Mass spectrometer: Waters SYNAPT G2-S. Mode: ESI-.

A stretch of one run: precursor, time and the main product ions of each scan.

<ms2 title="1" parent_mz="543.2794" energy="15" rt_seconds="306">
<mz_values>149.942 158.033 216.966 301.069 302.181 323.129 353.131 367.800 528.337 543.281</mz_values>
<intensity_values>17 22 18 22 18 18 21 30 19 100</intensity_values>
</ms2>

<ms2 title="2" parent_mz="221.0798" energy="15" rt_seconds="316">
<mz_values>122.036 143.051 151.043 153.090 154.098 175.071 190.980 203.072 204.072</mz_values>
<intensity_values>68 64 48 100 43 50 64 34 34</intensity_values>
</ms2>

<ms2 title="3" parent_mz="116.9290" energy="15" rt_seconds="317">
<mz_values>99.925 116.931</mz_values>
<intensity_values>100 51</intensity_values>
</ms2>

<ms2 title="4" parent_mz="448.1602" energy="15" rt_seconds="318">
<mz_values>85.030 159.045 164.859 174.956 265.237 271.194 272.129 273.133 274.135 316.678</mz_values>
<intensity_values>3 9 4 3 4 10 100 8 5 3</intensity_values>
</ms2>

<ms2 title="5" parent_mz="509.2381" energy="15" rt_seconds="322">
<mz_values>85.030 113.023 175.025 333.207 334.209 335.214 343.077 394.976 478.250 509.237</mz_values>
<intensity_values>3 5 2 100 25 4 4 3 3 4</intensity_values>
</ms2>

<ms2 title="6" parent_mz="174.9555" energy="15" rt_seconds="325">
<mz_values>86.979 100.956 158.039</mz_values>
<intensity_values>100 39 27</intensity_values>
</ms2>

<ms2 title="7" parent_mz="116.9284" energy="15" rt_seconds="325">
<mz_values>81.221 99.927</mz_values>
<intensity_values>79 100</intensity_values>
</ms2>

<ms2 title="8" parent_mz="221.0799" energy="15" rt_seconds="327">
<mz_values>132.914 149.056 150.059 154.906 159.894 167.068 176.078 181.090 221.077</mz_values>
<intensity_values>100 88 47 88 66 97 78 94 69</intensity_values>
</ms2>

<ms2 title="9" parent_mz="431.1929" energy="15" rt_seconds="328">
<mz_values>140.117 204.041 228.889 237.151 257.142 326.119 334.227 375.037 386.473 431.198</mz_values>
<intensity_values>20 24 17 22 29 19 20 17 25 100</intensity_values>
</ms2>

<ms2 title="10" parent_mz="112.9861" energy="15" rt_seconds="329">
<mz_values>99.929</mz_values>
<intensity_values>100</intensity_values>
</ms2>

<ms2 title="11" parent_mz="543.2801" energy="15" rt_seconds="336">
<mz_values>85.029 113.025 149.062 262.123 285.112 319.226 337.240 425.256 461.141 543.279</mz_values>
<intensity_values>1 2 1 1 1 1 1 1 2 100</intensity_values>
</ms2>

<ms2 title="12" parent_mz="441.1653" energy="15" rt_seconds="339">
<mz_values>50.070 72.017 85.026 113.024 142.066 161.063 219.140 220.138 238.147 269.172</mz_values>
<intensity_values>49 55 56 100 58 50 84 89 57 67</intensity_values>
</ms2>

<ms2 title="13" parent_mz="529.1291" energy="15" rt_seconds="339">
<mz_values>148.059 149.062 192.930 218.133 267.149 278.819 285.111 461.143 462.146 473.134</mz_values>
<intensity_values>9 16 9 9 10 10 19 100 15 10</intensity_values>
</ms2>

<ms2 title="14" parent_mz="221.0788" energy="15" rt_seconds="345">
<mz_values>93.033 108.138 109.028 111.081 153.056 177.090 197.048 221.077</mz_values>
<intensity_values>40 38 36 54 88 83 60 100</intensity_values>
</ms2>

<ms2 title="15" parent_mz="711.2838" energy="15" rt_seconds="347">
<mz_values>101.023 463.019 607.265 607.275 608.270 608.280 609.248 651.267 653.273 711.286</mz_values>
<intensity_values>4 3 21 69 14 12 3 4 4 100</intensity_values>
</ms2>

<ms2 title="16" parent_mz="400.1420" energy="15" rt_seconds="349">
<mz_values>95.014 111.081 113.099 191.068 219.104 220.937 227.132 275.241 335.146 356.123</mz_values>
<intensity_values>33 32 33 69 100 40 45 38 34 73</intensity_values>
</ms2>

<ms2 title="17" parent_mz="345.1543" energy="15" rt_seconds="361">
<mz_values>124.008 140.107 164.983 201.049 203.103 221.189 229.021 237.113 243.137 298.033</mz_values>
<intensity_values>58 74 100 66 62 53 65 62 55 56</intensity_values>
</ms2>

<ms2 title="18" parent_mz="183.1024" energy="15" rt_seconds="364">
<mz_values>107.050 129.145 135.058 141.130 153.092 183.105</mz_values>
<intensity_values>37 100 55 39 63 58</intensity_values>
</ms2>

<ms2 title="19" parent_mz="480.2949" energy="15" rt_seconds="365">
<mz_values>85.028 113.024 124.009 219.047 235.135 240.148 247.131 411.195 412.204 480.293</mz_values>
<intensity_values>29 41 18 21 28 29 20 22 29 100</intensity_values>
</ms2>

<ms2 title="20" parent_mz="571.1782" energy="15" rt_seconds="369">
<mz_values>125.027 175.991 382.070 394.211 459.065 476.661 503.192 504.191 525.273 528.283</mz_values>
<intensity_values>56 55 54 100 61 57 55 68 78 73</intensity_values>
</ms2>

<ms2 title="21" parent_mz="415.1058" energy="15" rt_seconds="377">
<mz_values>113.024 130.085 161.111 165.980 239.162 244.005 260.188 281.120 311.186 347.179</mz_values>
<intensity_values>59 66 66 77 100 72 73 60 62 72</intensity_values>
</ms2>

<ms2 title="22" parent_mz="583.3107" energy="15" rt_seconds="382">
<mz_values>95.014 111.011 281.140 332.200 406.230 407.285 471.156 539.247 540.252 583.311</mz_values>
<intensity_values>7 5 6 6 6 6 6 35 14 100</intensity_values>
</ms2>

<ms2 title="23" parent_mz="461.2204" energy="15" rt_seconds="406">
<mz_values>85.029 169.103 243.101 285.147 285.206 287.091 287.130 287.219 387.254 461.224</mz_values>
<intensity_values>15 22 28 15 71 19 18 16 33 100</intensity_values>
</ms2>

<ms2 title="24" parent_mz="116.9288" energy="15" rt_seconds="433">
<mz_values>67.004 82.521 96.373 99.927 102.174 116.930</mz_values>
<intensity_values>25 12 55 100 22 53</intensity_values>
</ms2>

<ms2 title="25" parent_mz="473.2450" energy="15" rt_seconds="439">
<mz_values>227.887 235.095 240.150 272.168 299.224 330.194 337.163 345.038 369.204 404.989</mz_values>
<intensity_values>100 62 55 67 96 53 85 53 58 71</intensity_values>
</ms2>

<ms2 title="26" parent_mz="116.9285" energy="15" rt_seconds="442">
<mz_values>99.926 101.925 116.929</mz_values>
<intensity_values>100 21 100</intensity_values>
</ms2>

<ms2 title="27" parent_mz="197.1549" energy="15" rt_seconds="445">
<mz_values>121.030 147.895 150.917 161.890 197.157</mz_values>
<intensity_values>57 57 79 100 71</intensity_values>
</ms2>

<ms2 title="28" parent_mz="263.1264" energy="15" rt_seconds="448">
<mz_values>100.936 169.126 189.089 191.136 197.155 198.155 198.160 215.103 221.121 263.129</mz_values>
<intensity_values>9 18 9 10 100 20 8 17 20 10</intensity_values>
</ms2>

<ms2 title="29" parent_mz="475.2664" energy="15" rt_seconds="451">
<mz_values>101.026 121.041 153.017 174.958 223.170 224.173 275.095 286.218 299.163 433.254</mz_values>
<intensity_values>47 37 31 34 100 30 39 89 46 30</intensity_values>
</ms2>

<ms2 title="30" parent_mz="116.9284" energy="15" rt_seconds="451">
<mz_values>99.926 100.927 101.922 116.928</mz_values>
<intensity_values>100 9 9 23</intensity_values>
</ms2>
